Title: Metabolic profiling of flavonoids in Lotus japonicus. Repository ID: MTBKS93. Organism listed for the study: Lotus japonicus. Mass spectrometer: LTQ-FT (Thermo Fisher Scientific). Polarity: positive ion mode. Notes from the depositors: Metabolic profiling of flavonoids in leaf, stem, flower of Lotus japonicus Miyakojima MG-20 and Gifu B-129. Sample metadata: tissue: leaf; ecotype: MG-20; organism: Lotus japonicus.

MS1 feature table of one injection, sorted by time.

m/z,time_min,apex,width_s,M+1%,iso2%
536.2363,41.26,1.7e5,9,23,-
541.1917,41.26,1.3e5,9,24,-
294.2649,41.79,4.1e5,98,-,-
266.2336,41.99,2.3e5,20,-,-
271.1889,42.42,6.0e5,69,14,-
252.2179,42.67,1.1e5,7,-,-
252.2179,42.84,2.3e5,24,13,-
271.1889,42.96,5.7e5,21,-,-
294.2649,43.06,3.6e5,13,-,-
457.2088,43.09,2.4e5,10,22,-
697.2011,43.39,5.2e5,9,33,6
714.2279,43.39,2.5e5,9,30,8
719.1834,43.39,1.6e5,9,34,6
271.1889,43.40,6.2e5,71,-,-
266.2336,43.47,2.4e5,113,-,-
459.2245,43.51,1.8e5,10,23,-
1091.5702,43.55,2.6e5,12,57,22
294.2650,43.64,4.0e5,35,14,-
1077.5543,43.92,1.5e5,9,58,20
294.2649,43.98,3.8e5,26,-,-
266.2336,44.09,2.2e5,21,-,-
294.2649,44.34,3.7e5,22,-,-
294.2650,44.58,3.8e5,6,15,2
631.2991,44.64,5.4e5,12,68,-
266.2336,44.64,2.3e5,21,-,-
266.2336,44.78,2.2e5,10,2,-
294.2649,44.86,3.9e5,29,16,-
795.3489,44.86,1.8e5,11,42,10
266.2336,44.97,2.2e5,9,-,-
294.2649,45.26,3.6e5,6,-,-
294.2649,45.31,3.5e5,4,-,-
651.3054,45.45,1.2e5,10,37,8
266.2336,45.70,2.2e5,53,-,-
294.2649,45.83,3.6e5,17,-,-
266.2336,46.22,2.4e5,30,-,-
294.2649,46.29,3.8e5,36,-,-
294.2649,46.57,3.8e5,7,-,-
651.3050,46.60,1.3e6,9,34,6
266.2336,46.60,2.5e5,17,-,-
673.2878,46.60,1.3e5,9,36,7
294.2650,46.63,3.8e5,7,-,-
294.2649,46.77,3.7e5,12,-,-
294.2649,46.95,3.7e5,10,-,-
294.2649,47.19,3.6e5,12,-,-
266.2335,47.21,2.3e5,11,-,-
271.1888,47.34,6.5e5,194,-,-
294.2649,47.42,3.6e5,20,-,-
266.2336,47.61,2.3e5,37,-,-
294.2649,47.70,3.7e5,10,15,-
378.0365,47.92,5.9e5,1638,-,-
294.2649,48.06,3.6e5,15,16,-
266.2336,48.14,2.2e5,19,15,-
517.1364,48.19,1.1e5,10,25,-
294.2649,48.39,3.7e5,15,-,-
810.4190,48.39,2.4e5,644,-,-
469.3557,48.47,1.3e5,641,-,-
266.2336,48.52,2.2e5,26,-,-
266.2336,48.69,2.1e5,8,-,-
690.3366,49.00,3.3e5,9,34,6
266.2336,49.00,2.5e5,76,-,-
707.3635,49.00,1.2e5,9,36,7
712.3188,49.01,2.5e5,9,34,6
380.0338,49.01,1.9e5,1633,-,-
558.2936,49.01,1.1e5,8,30,-
521.1678,49.03,2.6e5,10,26,3
271.1888,49.08,6.6e5,97,-,-
376.0395,49.08,6.5e5,1633,-,-
294.2650,49.11,3.7e5,11,15,2
294.2650,49.31,3.5e5,10,16,-
633.2948,49.34,4.1e5,12,36,5
294.2649,49.47,3.4e5,6,-,-
609.2835,49.52,3.7e5,792,35,-
810.9205,49.53,1.9e5,644,-,-
711.2166,49.69,3.5e5,9,33,7
728.2433,49.70,1.7e5,9,36,7
733.1989,49.70,1.1e5,10,35,9
294.2649,49.83,3.6e5,24,-,-
294.2649,49.92,3.4e5,4,-,-
1123.6851,49.95,2.2e5,324,65,-
294.2649,49.98,3.2e5,3,15,-
431.1358,50.04,2.1e5,4,22,-
260.1140,50.14,1.4e5,12,-,-
376.0393,50.20,3.4e5,5,-,-
609.2847,50.21,1.4e5,9,34,-
260.1140,50.31,1.1e5,6,-,-
378.0369,50.98,1.4e5,15,-,-
376.0398,50.98,1.3e5,15,-,-
480.9872,51.24,2.5e5,10,15,52
810.4241,51.24,2.1e5,10,94,-
478.9900,51.24,1.7e5,10,19,-
610.2897,51.24,1.4e5,10,-,-
816.9926,51.26,2.3e5,15,31,53
814.9956,51.26,2.2e5,15,-,-
480.9848,51.44,2.1e5,5,-,-
480.9926,51.45,3.2e5,9,17,53
478.9960,51.45,2.1e5,9,15,-
817.0124,51.45,2.0e5,9,-,-
810.9440,51.45,2.0e5,14,16,-
610.2869,51.52,1.8e5,13,14,-
482.9832,51.52,1.4e5,9,-,-
815.0088,51.63,2.2e5,9,-,-
810.4356,51.65,2.4e5,9,97,-
478.9936,51.65,2.3e5,11,-,-
819.0052,51.65,1.3e5,9,30,-
609.2835,51.66,5.3e5,7,-,-
814.9927,51.66,2.9e5,7,29,101
478.9886,51.66,2.2e5,8,-,-
818.9874,51.66,1.7e5,10,-,-
308.0032,51.66,1.1e5,20,-,-
812.9956,51.66,1.1e5,7,33,19
531.2783,51.66,1.1e5,7,-,-
610.2957,51.70,1.6e5,11,-,-
480.9884,51.72,3.4e5,14,-,-
609.2837,52.02,3.5e6,4,35,6
480.9860,52.02,2.0e6,4,17,53
810.4195,52.02,1.7e6,4,86,-
814.9928,52.02,1.6e6,4,29,96
478.9887,52.02,1.5e6,4,17,-
818.9875,52.02,8.4e5,4,33,33
812.9958,52.02,6.5e5,4,27,-
376.0399,52.02,5.8e5,5,15,96
531.2784,52.02,5.5e5,4,24,41
674.1346,52.02,5.1e5,4,27,51
1101.7055,52.02,4.6e5,4,71,25
672.1373,52.02,3.9e5,4,29,-
308.0019,52.02,3.3e5,3,12,108
484.9812,52.02,2.4e5,4,13,-
540.6156,52.02,1.9e5,6,86,-
338.1304,52.02,1.9e5,5,-,-
1123.6880,52.02,1.8e5,4,58,-
380.0340,52.02,1.5e5,4,18,-
1113.0918,52.02,1.4e5,4,-,-
582.3121,52.02,1.3e5,6,70,-
304.6425,52.02,1.3e5,4,29,-
561.2537,52.02,1.1e5,8,83,-
841.3801,52.02,1.1e5,4,76,-
551.3543,52.02,1.1e5,4,56,-
311.9961,52.02,1.1e5,4,-,-
1111.0947,52.02,1.1e5,6,-,-
609.2835,52.12,2.1e6,3,34,5
480.9860,52.12,1.2e6,6,-,-
810.4193,52.12,1.1e6,3,81,-
814.9925,52.12,9.7e5,3,31,103
478.9887,52.12,8.5e5,3,17,-
482.9836,52.12,6.2e5,3,15,21
818.9873,52.12,5.3e5,3,28,28
812.9952,52.12,4.0e5,6,30,-
531.2783,52.12,3.7e5,3,24,44
674.1342,52.12,3.1e5,6,25,48
376.0399,52.12,3.1e5,3,17,96
1101.7049,52.12,3.0e5,7,70,-
308.0020,52.12,2.8e5,3,-,-
672.1368,52.12,2.3e5,6,27,-
609.2823,52.21,2.9e5,5,35,-
814.9896,52.21,2.0e5,5,-,-
810.4167,52.21,1.8e5,5,86,-
818.9842,52.21,1.2e5,5,-,-
609.2823,52.40,3.1e5,8,32,5
814.9899,52.40,1.9e5,10,30,102
480.9852,52.40,1.5e5,8,17,50
478.9879,52.40,1.1e5,8,-,-
609.2844,52.59,2.5e6,5,35,6
480.9866,52.59,1.5e6,5,17,54
810.4197,52.59,1.3e6,5,85,-
814.9953,52.59,1.1e6,7,31,107
478.9895,52.59,1.1e6,8,17,-
818.9879,52.59,5.9e5,8,29,28
812.9961,52.59,4.5e5,6,27,-
531.2791,52.59,4.2e5,6,27,39
376.0399,52.59,3.9e5,3,15,84
674.1349,52.59,3.5e5,3,6,48
308.0022,52.59,3.4e5,7,13,95
1101.7067,52.59,2.7e5,7,54,26
672.1374,52.59,2.5e5,3,30,-
484.9820,52.59,1.5e5,5,17,-
540.6159,52.59,1.2e5,7,77,-
304.6427,52.59,1.0e5,4,33,-
609.2850,52.76,3.1e6,4,36,7
480.9869,52.76,2.0e6,4,17,54
814.9947,52.76,1.5e6,7,31,106
478.9897,52.76,1.4e6,4,18,-
810.4209,52.76,1.3e6,3,85,-
818.9894,52.76,8.8e5,3,27,30
812.9975,52.76,6.3e5,3,30,-
531.2788,52.76,4.5e5,3,27,45
308.0021,52.76,4.3e5,4,12,-
674.1357,52.76,4.2e5,3,29,47
672.1381,52.76,3.2e5,3,25,-
484.9817,52.76,2.2e5,3,-,-
380.0348,52.76,1.5e5,4,-,-
304.6429,52.76,1.3e5,3,35,-
1101.7027,52.78,3.0e5,4,64,21
311.9963,52.78,1.3e5,6,-,-
817.0236,52.95,1.6e5,10,-,-
815.0358,53.21,1.3e5,14,-,-
609.3015,53.27,2.3e5,21,-,-
814.9884,53.31,1.8e5,4,-,-
814.9896,53.41,1.6e5,7,35,105
810.4165,53.41,1.5e5,7,77,-
817.0346,53.64,1.2e5,6,-,-
814.9934,53.82,2.2e5,8,30,105
609.2840,53.84,3.1e5,12,36,-
810.4204,53.84,1.8e5,8,89,-
480.9864,53.84,1.7e5,5,-,-
818.9884,53.84,1.3e5,8,32,32
478.9890,53.84,1.2e5,8,16,-
609.2849,53.98,2.9e5,8,35,6
816.9908,53.98,2.2e5,8,30,55
814.9934,53.98,2.2e5,8,-,-
810.4289,53.98,1.7e5,8,86,-
478.9891,53.98,1.1e5,5,17,-
810.4196,54.00,1.8e5,10,84,-
480.9871,54.00,1.6e5,8,16,51
480.9973,54.14,1.8e5,14,-,-
479.0013,54.14,1.2e5,14,-,-
480.9852,54.17,1.1e5,8,20,-
814.9917,54.18,1.8e5,8,-,-
810.4282,54.18,1.6e5,12,-,-
810.4679,54.28,1.1e5,15,-,-
609.2836,54.39,3.0e5,13,-,-
814.9909,54.39,2.3e5,10,29,103
810.4194,54.39,1.9e5,23,84,-
818.9854,54.39,1.2e5,9,-,-
478.9882,54.39,1.1e5,10,17,-
480.9906,54.48,1.8e5,9,12,-
609.2846,54.59,2.7e5,6,34,-
478.9895,54.59,1.1e5,6,16,-
480.9859,54.61,1.6e5,18,16,50
810.9219,54.61,1.5e5,9,16,1
480.9976,54.68,1.7e5,12,-,-
480.9871,54.73,1.6e5,8,-,-
818.9868,54.76,1.2e5,8,31,-
814.9920,54.78,2.2e5,8,29,-
609.2918,54.98,2.5e5,14,34,5
817.0071,54.98,1.8e5,11,30,52
815.0118,54.98,1.6e5,14,33,-
810.4400,54.99,1.4e5,14,89,-
814.9908,55.09,2.1e5,3,29,-
810.4177,55.09,1.8e5,3,35,-
818.9855,55.09,1.2e5,3,-,-
609.2844,55.17,2.8e5,5,35,6
814.9946,55.17,2.3e5,5,29,101
810.4216,55.17,1.8e5,5,87,-
480.9865,55.17,1.6e5,5,16,52
818.9898,55.17,1.2e5,5,28,31
478.9893,55.17,1.2e5,5,15,-
609.2812,55.28,2.2e5,7,38,6
814.9884,55.28,1.5e5,7,3,-
810.9169,55.28,1.1e5,7,-,-
609.2920,55.29,2.4e5,9,35,5
480.9873,55.29,1.5e5,4,16,50
480.9977,55.37,1.8e5,8,-,-
479.0010,55.37,1.1e5,11,13,-
609.2848,55.54,2.7e5,6,34,6
814.9955,55.54,2.2e5,6,28,92
480.9869,55.54,1.6e5,6,15,-
818.9850,55.54,1.1e5,16,30,29
478.9896,55.54,1.1e5,6,16,-
815.0200,55.66,1.4e5,13,-,-
818.9933,55.79,1.1e5,13,-,-
810.4277,55.83,1.7e5,16,-,-
480.9871,55.85,1.7e5,9,16,49
308.0024,56.05,1.1e5,5,10,90
480.9876,56.06,3.1e5,6,15,53
478.9897,56.06,2.2e5,19,-,-
1101.6992,56.12,1.1e5,6,73,18
609.2834,56.17,4.8e5,4,35,-
810.4191,56.17,3.2e5,4,84,-
814.9923,56.17,3.0e5,4,-,-
818.9870,56.17,1.6e5,4,33,31
814.9921,56.29,2.9e5,5,-,-
480.9858,56.29,2.5e5,6,16,65
480.9879,56.36,3.3e5,5,17,-
308.0025,56.36,1.1e5,8,-,-
609.3057,56.40,3.0e5,8,-,-
811.4255,56.44,1.3e5,10,-,-
482.9862,56.48,1.7e5,11,15,20
810.9220,56.53,2.8e5,12,-,-
482.9837,56.53,1.6e5,12,-,-
609.3077,56.56,2.8e5,12,-,-
610.3021,56.65,1.4e5,10,-,-
478.9976,56.69,2.1e5,8,-,-
810.9199,56.80,2.6e5,8,-,-
